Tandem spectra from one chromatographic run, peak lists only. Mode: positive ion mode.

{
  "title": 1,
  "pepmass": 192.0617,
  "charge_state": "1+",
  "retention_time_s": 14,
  "mz": [68.983, 82.014, 100.024, 110.009, 111.010, 128.019, 129.020, 146.030, 151.035],
  "int": [5, 12, 11, 62, 3, 100, 7, 5, 4]
}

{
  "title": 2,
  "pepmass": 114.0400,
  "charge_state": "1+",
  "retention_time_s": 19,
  "mz": [62.024, 71.029, 82.014, 100.024],
  "int": [34, 100, 20, 12]
}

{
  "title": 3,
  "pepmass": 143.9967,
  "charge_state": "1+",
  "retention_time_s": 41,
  "mz": [56.965, 70.013, 71.049, 79.018, 84.960, 99.044, 102.970, 122.019],
  "int": [3, 17, 3, 19, 100, 9, 4, 4]
}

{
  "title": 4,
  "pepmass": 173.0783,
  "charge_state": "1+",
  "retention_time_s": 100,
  "mz": [54.011, 82.068, 85.879, 86.097, 90.903, 94.996, 122.019, 131.930, 132.004, 149.941, 150.014, 173.078],
  "int": [4, 5, 4, 7, 6, 4, 7, 29, 9, 8, 22, 100]
}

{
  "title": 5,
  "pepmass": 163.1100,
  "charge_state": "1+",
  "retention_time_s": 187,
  "mz": [61.028, 105.033, 107.049, 135.080, 163.111],
  "int": [5, 7, 100, 41, 29]
}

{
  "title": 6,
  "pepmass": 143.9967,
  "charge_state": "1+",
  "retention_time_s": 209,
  "mz": [56.965, 61.008, 70.013, 79.018, 84.960, 85.040, 88.023],
  "int": [11, 19, 98, 100, 7, 4, 8]
}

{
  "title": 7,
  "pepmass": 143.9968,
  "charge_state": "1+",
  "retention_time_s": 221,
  "mz": [56.965, 61.008, 70.013, 79.018, 84.960, 85.040, 88.023],
  "int": [10, 21, 100, 95, 5, 4, 7]
}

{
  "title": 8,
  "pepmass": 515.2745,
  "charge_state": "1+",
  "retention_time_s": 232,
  "mz": [59.061, 60.045, 101.071],
  "int": [25, 12, 100]
}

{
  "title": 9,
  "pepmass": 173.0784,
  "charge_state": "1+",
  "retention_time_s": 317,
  "mz": [86.096, 132.102, 149.941, 173.078],
  "int": [100, 10, 6, 42]
}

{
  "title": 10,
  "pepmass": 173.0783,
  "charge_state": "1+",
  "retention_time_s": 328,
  "mz": [85.998, 86.096, 131.930, 132.101, 173.078],
  "int": [5, 100, 7, 36, 40]
}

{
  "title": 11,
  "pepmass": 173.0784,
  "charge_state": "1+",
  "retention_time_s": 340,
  "mz": [86.097, 100.112, 132.102, 173.079],
  "int": [100, 3, 18, 14]
}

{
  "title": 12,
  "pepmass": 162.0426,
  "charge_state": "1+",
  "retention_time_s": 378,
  "mz": [59.061, 121.016, 139.027, 156.201, 162.043],
  "int": [7, 100, 26, 8, 50]
}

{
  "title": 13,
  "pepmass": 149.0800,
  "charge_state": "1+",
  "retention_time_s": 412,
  "mz": [52.034, 67.029, 105.070, 149.082],
  "int": [5, 100, 46, 16]
}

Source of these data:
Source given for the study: environmental samples
Instrument: Q Exactive
Preparation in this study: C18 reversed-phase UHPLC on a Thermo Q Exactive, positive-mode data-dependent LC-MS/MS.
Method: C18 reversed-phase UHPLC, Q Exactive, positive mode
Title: EMP 500 Metabolomics
